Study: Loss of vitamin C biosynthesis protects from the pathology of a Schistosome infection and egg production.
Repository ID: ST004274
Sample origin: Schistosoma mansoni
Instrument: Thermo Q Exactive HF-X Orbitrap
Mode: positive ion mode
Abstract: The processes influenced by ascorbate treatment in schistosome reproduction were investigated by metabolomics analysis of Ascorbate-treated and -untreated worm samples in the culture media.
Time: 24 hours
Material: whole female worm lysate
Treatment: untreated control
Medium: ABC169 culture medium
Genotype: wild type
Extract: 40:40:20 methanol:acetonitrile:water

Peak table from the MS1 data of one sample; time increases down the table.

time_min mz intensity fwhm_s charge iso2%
8.65 369.123 1.5e5 10 - -
8.65 319.124 1.2e5 8 - -
8.65 341.106 1.1e5 10 - -
8.65 172.115 1.1e5 52 - -
8.65 207.017 6.6e4 14 - -
8.65 888.698 6.5e4 9 - -
8.65 140.081 5.8e4 7 - -
8.66 235.092 1.4e6 9 1 -
8.66 84.081 6.4e5 46 - -
8.66 292.113 4.2e5 8 - -
8.66 130.086 1.8e5 15 - -
8.66 261.030 1.2e5 14 - -
8.66 888.570 8.8e4 15 - -
8.66 87.044 7.7e4 49 - -
8.66 385.145 7.7e4 11 - -
8.68 204.134 1.6e6 10 - -
8.68 262.103 1.1e6 29 1 -
8.68 298.100 5.0e5 7 - -
8.68 111.074 2.6e5 18 - -
8.68 241.081 2.1e5 10 - -
8.68 209.058 1.7e5 23 - -
8.68 543.130 1.1e5 9 - -
8.68 522.201 1.1e5 15 - -
8.68 270.068 1.0e5 22 - -
8.68 193.094 8.5e4 8 - -
8.68 143.081 8.2e4 50 - -
8.68 258.144 7.8e4 16 - -
8.68 360.092 6.3e4 13 - -
8.68 376.181 4.9e4 8 - -
8.70 300.058 6.1e5 10 - -
8.70 284.084 5.8e5 11 - -
8.70 314.073 5.8e5 6 - -
8.70 247.139 1.5e5 9 - -
8.70 245.056 1.3e5 15 - -
8.70 546.238 9.3e4 7 - -
8.70 228.231 8.4e4 9 - -
8.70 210.997 7.9e4 13 - -
8.72 276.155 1.4e6 13 1 -
8.72 384.115 2.8e5 11 - -
8.72 123.084 1.7e5 48 - -
8.72 405.198 1.6e5 22 - -
8.72 212.101 1.5e5 7 - -
8.72 888.315 1.2e5 14 - -
8.72 492.239 1.1e5 8 - -
8.72 314.095 1.1e5 13 - -
8.72 286.043 8.2e4 14 - -
8.72 318.176 6.6e4 9 - -
8.74 232.140 1.1e6 9 1 -
8.74 338.613 6.2e5 9 - -
8.74 223.074 5.6e5 21 - -
8.74 349.102 2.0e5 9 2 -
8.74 598.032 1.3e5 10 - -
8.74 173.020 1.1e5 11 - -
8.74 675.214 8.1e4 6 - -
8.74 89.079 7.5e4 10 - -
8.74 414.125 6.8e4 9 - -
8.76 88.021 1.6e5 26 - -
8.76 951.376 1.4e5 6 - -
8.76 398.127 9.1e4 11 - -
8.76 144.927 8.4e4 9 - -
8.76 134.027 5.9e4 8 - -
8.76 322.015 5.9e4 8 - -
8.78 242.076 9.2e5 8 - -
8.78 320.019 1.2e5 15 - -
8.78 187.071 7.8e4 9 - -
8.78 123.080 5.5e4 17 - -
8.78 120.044 4.6e4 6 - -
8.80 582.058 2.8e5 14 - -
8.80 128.953 8.9e4 34 - -
8.80 398.151 8.6e4 8 - -
8.80 75.100 7.6e4 10 - -
8.80 267.097 4.8e4 10 - -
8.80 141.065 4.8e4 10 - -
8.82 104.070 2.2e6 14 - -
8.82 560.077 1.6e6 18 1 5
8.82 156.080 1.7e5 14 - -
8.82 266.114 1.4e5 32 - -
8.82 289.160 1.1e5 13 - -
8.82 170.095 7.8e4 7 - -
8.84 122.071 6.9e5 28 - -
8.84 212.100 3.4e5 14 - -
8.84 194.117 2.6e5 72 - -
8.84 357.054 2.1e5 8 - -
8.84 144.047 2.1e5 39 - -
8.84 251.069 1.0e5 21 - -
8.84 278.098 8.6e4 22 - -
8.84 127.050 7.8e4 18 - -
8.84 604.040 7.6e4 8 - -
8.84 262.050 7.1e4 9 - -
8.84 341.217 7.0e4 8 - -
8.84 156.065 5.6e4 23 - -
8.84 100.039 5.0e4 13 - -
8.84 169.096 4.8e4 6 - -
8.86 239.105 1.9e6 5 - -
8.86 335.072 1.4e6 7 1 -
8.86 132.076 7.0e5 6 - -
8.86 376.170 2.6e5 9 - -
8.86 951.043 2.4e5 11 - -
8.86 225.387 2.1e5 10 - -
8.86 310.200 1.3e5 10 - -
8.86 305.108 1.3e5 11 - -
8.86 175.082 1.2e5 9 - -
8.86 130.159 1.1e5 34 - -
8.86 168.068 1.1e5 13 - -
8.86 202.180 1.0e5 22 - -
8.86 140.001 9.5e4 21 - -
8.86 760.582 8.9e4 31 - -
8.86 164.929 8.5e4 8 - -
8.86 366.622 8.5e4 8 - -
8.86 194.081 7.7e4 36 - -
8.86 379.036 7.4e4 10 - -
8.86 189.073 7.0e4 20 - -
8.86 77.823 6.4e4 8 - -
8.86 373.097 6.2e4 10 - -
8.86 166.053 4.9e4 9 - -
8.87 125.107 1.2e5 21 - -
8.87 157.097 9.6e4 26 - -
8.87 381.626 9.3e4 13 - -
8.87 81.070 6.6e4 59 - -
8.87 109.101 5.6e4 22 - -
8.89 248.087 4.0e5 9 - -
8.89 217.081 2.2e5 8 - -
8.89 346.039 2.1e5 10 - -
8.89 221.076 2.0e5 15 - -
8.89 456.160 1.6e5 18 - -
8.89 950.595 1.4e5 8 - -
8.89 360.148 6.3e4 13 - -
8.89 83.048 5.2e4 17 - -
8.89 222.054 4.5e4 11 - -
8.91 235.092 7.1e5 7 1 -
8.91 447.065 5.8e5 11 1 -
8.91 324.058 5.3e5 11 1 -
8.91 855.736 5.0e4 14 - -
8.93 88.076 2.4e6 39 - -
8.93 265.111 1.5e6 34 - -
8.93 171.112 1.4e6 70 - -
8.93 112.050 6.5e5 10 - -
8.93 212.100 3.2e5 39 - -
8.93 415.136 2.9e5 8 - -
8.93 325.042 2.2e5 8 - -
8.93 355.010 1.4e5 10 - -
8.93 331.053 1.4e5 18 - -
8.93 963.367 1.0e5 17 - -
8.93 178.122 8.8e4 42 - -
8.93 118.065 8.6e4 14 - -
8.93 637.301 5.2e4 11 - -
8.93 166.050 4.5e4 8 - -
8.95 315.079 1.9e6 17 1 -
8.95 337.170 2.0e5 10 - -
8.95 357.007 8.9e4 15 - -
8.95 156.041 7.1e4 9 - -
8.95 359.006 5.9e4 6 - -
8.97 284.084 8.6e4 8 - -
8.99 239.105 1.3e6 5 - -
8.99 492.239 1.5e5 10 - -
8.99 244.092 1.5e5 15 - -
8.99 206.077 7.6e4 26 - -
8.99 90.039 5.1e4 11 - -
9.01 138.054 8.8e5 15 1 -
9.01 347.166 1.6e5 13 - -
9.01 376.145 1.4e5 9 - -
9.01 464.233 1.4e5 17 - -
9.01 1035.113 6.8e4 9 - -
9.01 139.050 6.4e4 25 - -
9.01 152.070 6.0e4 14 - -
9.01 227.066 5.7e4 8 - -
9.01 584.355 5.1e4 8 - -
9.03 608.086 1.4e6 13 1 6
9.03 342.138 5.7e5 9 1 -
9.03 630.068 5.2e5 9 1 -
9.03 411.159 2.6e5 10 - -
9.03 768.120 2.1e5 8 - -
9.03 652.050 1.9e5 9 - -
9.03 646.041 1.5e5 18 - -
9.03 668.023 1.3e5 16 - -
9.03 625.113 1.3e5 8 - -
9.03 350.014 1.3e5 8 - -
9.03 465.181 8.8e4 16 - -
9.03 108.044 8.6e4 38 - -
9.03 267.107 6.1e4 21 - -
9.03 364.120 6.1e4 8 - -
9.03 690.006 5.1e4 9 - -
9.03 354.283 5.0e4 9 - -
9.05 226.154 1.8e6 23 1 -
9.05 204.086 1.3e6 11 1 -
9.05 126.055 3.6e5 60 - -
9.05 426.989 2.2e5 16 - -
9.05 405.008 1.8e5 11 - -
9.05 193.133 7.9e4 29 - -
9.05 338.075 7.4e4 7 - -
9.05 87.055 7.3e4 7 - -
9.05 806.568 5.1e4 10 - -
9.05 132.121 4.8e4 16 - -
9.07 186.076 5.5e5 17 - -
9.07 134.117 3.8e5 36 - -
9.07 144.065 3.8e5 14 - -
9.07 346.125 2.2e5 9 - -
9.07 451.165 1.4e5 10 - -
9.07 168.065 1.0e5 10 - -
9.07 278.880 9.4e4 21 - -
9.07 496.140 6.8e4 8 - -
9.07 158.153 6.5e4 13 - -
9.07 154.044 6.3e4 22 - -
9.07 246.133 5.7e4 8 - -
9.08 96.044 3.2e5 24 - -
9.08 209.128 2.7e5 29 - -
9.08 97.028 2.2e5 23 - -
9.08 212.152 1.5e5 25 - -
9.08 810.598 1.1e5 29 - -
9.08 114.073 1.1e5 21 - -
9.08 225.389 1.0e5 10 - -
9.08 100.021 8.3e4 18 - -
9.08 167.048 8.1e4 7 - -
9.08 202.107 7.5e4 33 - -
9.08 352.116 7.2e4 22 - -
9.08 309.165 7.0e4 30 - -
9.08 212.077 6.9e4 17 - -
9.08 606.366 5.2e4 14 - -
9.08 400.243 4.8e4 20 - -
9.10 160.060 1.5e5 15 - -
9.10 180.086 6.9e4 20 - -
9.10 213.093 6.8e4 42 - -
9.10 259.112 5.5e4 6 - -
9.12 206.991 7.5e4 14 - -
9.12 215.093 6.0e4 28 - -
9.14 291.129 1.1e6 8 1 -
9.14 397.144 9.7e4 14 - -
9.14 319.160 6.5e4 13 - -
9.14 567.968 6.4e4 8 - -
9.16 465.991 5.2e5 14 - -
9.16 192.032 4.7e5 10 - -
9.16 212.101 2.8e5 10 - -
9.16 639.121 2.3e5 11 1 -
9.16 212.037 1.8e5 13 - -
9.16 877.046 1.8e5 7 - -
9.16 506.011 1.6e5 10 - -
9.16 993.384 1.3e5 13 1 -
9.16 137.045 1.0e5 9 - -
9.16 146.026 8.8e4 15 - -
9.16 107.007 8.4e4 11 - -
9.16 127.039 7.0e4 13 - -
9.16 811.602 6.6e4 23 - -
9.16 171.076 5.0e4 17 - -
9.18 450.017 2.1e6 11 1 2
9.18 855.064 3.6e5 9 1 -
9.18 212.088 2.1e5 10 - -
9.18 487.972 1.9e5 15 - -
9.18 431.084 8.9e4 26 - -
9.18 362.129 8.5e4 17 - -
9.18 116.047 8.5e4 25 - -
9.18 365.206 8.3e4 33 - -
9.18 547.981 7.2e4 11 - -
9.18 262.906 6.9e4 30 - -
9.18 212.085 6.0e4 9 - -
9.18 107.009 5.5e4 7 - -
9.18 367.065 5.3e4 10 - -
9.18 212.112 5.0e4 18 - -
9.18 165.065 4.5e4 7 - -
9.20 428.049 3.7e5 8 - -
9.20 471.999 3.1e5 11 - -
9.20 491.030 2.5e5 11 - -
9.20 262.200 2.0e5 115 - -
9.20 382.043 8.7e4 10 - -
9.20 81.033 8.5e4 46 - -
9.20 128.107 6.0e4 9 - -
9.20 945.815 5.9e4 10 - -
9.22 214.098 1.6e5 11 - -
9.22 207.017 1.1e5 49 - -
9.22 349.053 8.7e4 20 - -
9.22 178.085 6.2e4 9 - -
9.22 87.091 6.1e4 20 - -
9.22 83.047 5.7e4 36 - -
9.22 137.065 4.8e4 23 - -
9.22 875.877 4.7e4 9 - -
9.24 109.028 4.2e5 8 - -
9.24 950.713 9.4e4 8 - -
9.24 87.055 6.7e4 18 - -
9.24 158.154 6.6e4 8 - -
9.24 168.068 5.7e4 18 - -
9.26 170.096 7.4e4 26 - -
9.26 87.044 5.4e4 10 - -
9.28 212.043 1.4e6 7 - -
9.28 234.024 1.3e5 7 - -
9.28 142.086 8.0e4 17 - -
9.28 105.074 7.1e4 34 - -
9.28 469.202 6.9e4 12 - -
9.28 420.317 4.8e4 17 - -
9.28 173.092 4.6e4 7 - -
9.30 243.026 4.1e5 10 - -
9.30 304.160 2.4e5 9 - -
9.30 262.139 1.6e5 13 - -
9.30 370.294 8.5e4 36 - -
9.30 118.065 6.7e4 5 - -
9.30 236.148 5.5e4 14 - -
9.31 74.096 1.4e6 100 - -
9.31 83.049 5.6e4 8 - -
9.33 142.948 2.8e5 28 - -
9.33 158.921 1.7e5 36 - -
9.35 219.005 2.1e5 10 - -
9.35 76.076 1.3e5 23 - -
9.35 156.073 1.2e5 10 - -
9.35 237.015 9.7e4 8 - -
9.35 313.028 9.0e4 10 - -
9.35 365.104 8.1e4 24 - -
9.35 303.046 8.1e4 13 - -
9.35 116.048 6.6e4 16 - -
9.35 1005.717 4.6e4 8 - -
9.37 427.093 7.0e5 21 - -
9.37 290.145 1.5e5 12 - -
9.37 449.075 1.3e5 13 - -
9.37 228.195 1.2e5 17 - -
9.37 273.036 9.2e4 8 - -
9.37 951.155 9.0e4 33 - -
9.37 313.175 8.4e4 10 - -
9.37 104.992 7.7e4 28 - -
9.37 424.154 7.5e4 20 - -
9.37 151.096 7.2e4 6 - -
9.37 190.049 6.0e4 22 - -
9.37 347.334 5.6e4 14 - -
9.37 158.165 4.5e4 9 - -
9.39 82.052 8.5e4 21 - -
9.39 590.423 8.4e4 12 - -
9.39 276.154 7.9e4 13 - -
9.39 499.222 7.6e4 8 - -
9.39 180.086 5.8e4 13 - -
9.41 88.076 2.4e6 14 - -
9.41 112.087 2.0e6 39 1 -
9.41 234.076 1.4e6 26 - -
9.41 124.087 4.4e5 57 - -
9.41 212.101 2.4e5 29 - -
9.41 226.179 1.9e5 109 - -
9.41 126.102 9.9e4 46 - -
9.41 492.006 8.8e4 9 - -
9.41 136.086 6.7e4 41 - -
9.41 132.121 6.5e4 14 - -
9.43 160.901 6.8e4 31 - -
9.43 377.165 6.0e4 13 - -
9.43 465.049 5.4e4 15 - -
9.43 220.925 5.4e4 16 - -
9.45 156.071 7.0e4 8 - -
9.45 204.044 6.1e4 27 - -
9.47 104.107 2.4e6 5 - -
9.47 239.105 1.9e6 3 - -
9.47 147.076 1.7e6 6 - -
9.47 132.076 3.2e5 5 - -
9.47 399.143 2.0e5 32 - -
9.47 169.133 1.7e5 22 - -
9.47 230.139 1.6e5 95 - -
9.47 98.060 1.5e5 21 - -
9.47 111.091 1.4e5 10 - -
9.47 213.123 1.3e5 10 - -
9.47 164.929 1.3e5 21 - -
9.47 252.143 9.7e4 16 - -
9.47 180.903 9.6e4 14 - -
9.47 141.065 8.9e4 10 - -
9.47 148.097 8.3e4 7 - -
9.47 77.824 7.9e4 12 - -
9.47 284.221 7.3e4 9 - -
9.47 189.073 7.2e4 36 - -
9.47 150.112 6.8e4 30 - -
9.47 476.197 6.2e4 14 - -
9.47 251.053 6.2e4 20 - -
9.47 77.881 5.5e4 9 - -
9.47 77.813 5.0e4 8 - -
9.47 156.090 4.8e4 17 - -
9.49 370.072 1.3e5 22 - -
9.49 156.041 8.9e4 17 - -
9.49 202.107 7.1e4 30 - -
9.49 602.238 6.7e4 7 - -
9.49 210.997 6.5e4 22 - -
9.49 344.227 5.4e4 7 - -
9.49 155.154 4.7e4 46 - -
9.49 171.076 4.6e4 8 - -
9.49 215.102 4.5e4 21 - -
9.51 376.170 1.6e5 10 - -
9.51 156.073 1.5e5 13 - -
9.51 156.112 1.5e5 17 - -
9.51 304.078 7.9e4 6 - -
9.51 156.065 5.9e4 27 - -
9.53 178.992 1.3e5 7 - -
9.53 118.064 9.6e4 12 - -
9.53 118.084 9.1e4 14 - -
9.53 74.060 7.3e4 15 - -
9.53 228.232 6.8e4 33 - -
9.53 140.107 5.4e4 15 - -
9.55 124.087 3.3e5 46 - -
9.55 194.966 9.8e4 6 - -
9.56 365.067 4.9e4 9 - -
9.58 88.076 2.2e6 28 - -
9.58 156.113 1.5e5 23 - -
9.58 584.264 1.2e5 22 - -
9.58 314.146 6.9e4 13 - -
9.58 138.066 5.6e4 23 - -
9.60 250.050 7.8e5 36 - -
9.60 374.154 2.4e5 32 - -
9.60 156.081 2.0e5 6 - -
9.60 94.065 6.1e4 23 - -
9.60 442.964 6.1e4 7 - -
9.60 235.080 6.0e4 38 - -
9.60 252.048 5.7e4 24 - -
